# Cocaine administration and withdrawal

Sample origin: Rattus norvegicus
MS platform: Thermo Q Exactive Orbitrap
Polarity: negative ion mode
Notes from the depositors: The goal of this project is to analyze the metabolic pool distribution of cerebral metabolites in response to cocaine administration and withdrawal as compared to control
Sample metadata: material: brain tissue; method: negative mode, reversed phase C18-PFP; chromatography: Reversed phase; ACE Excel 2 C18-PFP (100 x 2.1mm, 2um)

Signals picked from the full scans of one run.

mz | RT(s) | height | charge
514.9 | 126 | 7.5e4 | 1
144.0 | 126 | 6.6e4 | 1
363.1 | 126 | 9.8e4 | 1
518.3 | 127 | 6.4e4 | 1
712.2 | 128 | 1.5e5 | -
683.0 | 128 | 6.4e4 | 1
874.9 | 128 | 5.9e4 | 1
743.9 | 128 | 5.9e4 | 1
356.2 | 128 | 1.9e6 | 1
712.9 | 128 | 8.9e5 | 1
194.1 | 128 | 4.8e4 | 1
726.9 | 128 | 4.3e4 | 1
208.1 | 129 | 2.9e6 | 1
564.9 | 129 | 5.1e5 | 1
721.9 | 129 | 1.7e5 | 1
564.0 | 129 | 8.3e4 | -
395.2 | 129 | 6.7e4 | 1
727.1 | 129 | 5.0e4 | 1
417.1 | 129 | 5.7e5 | 1
365.1 | 129 | 4.6e5 | 1
207.2 | 129 | 3.0e5 | -
416.3 | 129 | 2.7e5 | -
573.9 | 129 | 2.0e5 | 1
439.3 | 129 | 4.9e4 | 1
648.4 | 129 | 4.4e4 | 1
412.1 | 129 | 2.7e5 | 1
731.2 | 129 | 4.3e4 | 1
568.8 | 130 | 9.0e4 | 1
411.3 | 130 | 9.0e4 | -
638.3 | 130 | 4.3e4 | 1
203.1 | 130 | 2.6e6 | 1
407.0 | 130 | 7.8e5 | 1
544.1 | 130 | 2.4e5 | 1
272.1 | 130 | 1.6e5 | 1
429.2 | 130 | 1.1e5 | 1
427.2 | 130 | 8.0e4 | 1
633.3 | 130 | 7.6e4 | 1
839.2 | 130 | 5.4e4 | 1
241.1 | 131 | 5.5e4 | 1
258.1 | 131 | 4.2e4 | 1
